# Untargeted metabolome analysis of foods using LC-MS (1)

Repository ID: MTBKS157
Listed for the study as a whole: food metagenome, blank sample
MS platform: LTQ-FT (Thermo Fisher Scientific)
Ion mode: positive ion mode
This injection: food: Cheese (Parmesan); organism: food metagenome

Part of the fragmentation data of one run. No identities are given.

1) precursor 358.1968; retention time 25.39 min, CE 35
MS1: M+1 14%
{"mz_array": [132.041, 227.176], "intensity_array": [0.05, 1.00]}

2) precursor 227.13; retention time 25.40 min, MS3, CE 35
{"mz_array": [115.960, 181.005, 209.060], "intensity_array": [0.18, 0.11, 1.00]}

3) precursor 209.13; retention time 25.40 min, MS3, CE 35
{"mz_array": [181.019], "intensity_array": [1.00]}

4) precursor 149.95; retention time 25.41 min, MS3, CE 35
{"mz_array": [103.911, 132.992], "intensity_array": [0.30, 1.00]}

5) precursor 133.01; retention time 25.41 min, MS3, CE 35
{"mz_array": [60.654, 75.292, 86.936, 89.063, 104.910], "intensity_array": [0.06, 0.22, 1.00, 0.14, 0.45]}

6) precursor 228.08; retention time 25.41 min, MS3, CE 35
{"mz_array": [115.891, 117.070, 182.032, 210.015], "intensity_array": [0.06, 0.12, 0.16, 1.00]}

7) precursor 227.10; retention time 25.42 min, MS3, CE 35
{"mz_array": [116.030, 181.161, 209.078], "intensity_array": [0.23, 0.21, 1.00]}

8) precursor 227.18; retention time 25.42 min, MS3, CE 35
{"mz_array": [116.008, 181.073, 209.100], "intensity_array": [0.20, 0.15, 1.00]}

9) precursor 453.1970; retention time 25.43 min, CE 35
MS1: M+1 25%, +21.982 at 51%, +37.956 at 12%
{"mz_array": [209.081, 227.168, 435.047], "intensity_array": [0.11, 1.00, 0.02]}

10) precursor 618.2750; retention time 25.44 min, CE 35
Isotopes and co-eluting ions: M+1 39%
{"mz_array": [287.909, 334.375, 381.202, 495.827, 536.044, 575.630, 583.420, 601.548, 602.441], "intensity_array": [0.06, 0.17, 0.12, 0.14, 0.18, 0.10, 0.10, 1.00, 0.33]}

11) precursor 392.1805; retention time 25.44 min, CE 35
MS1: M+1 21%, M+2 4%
{"mz_array": [119.948, 121.043, 165.964, 167.102, 209.179, 210.212, 227.170, 228.185], "intensity_array": [0.09, 0.02, 0.54, 0.48, 0.02, 0.03, 0.85, 1.00]}

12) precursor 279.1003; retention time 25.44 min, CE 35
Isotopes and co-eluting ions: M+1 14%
{"mz_array": [103.935, 133.009, 150.032, 216.010, 261.145, 262.108], "intensity_array": [0.05, 0.13, 1.00, 0.03, 0.07, 0.13]}
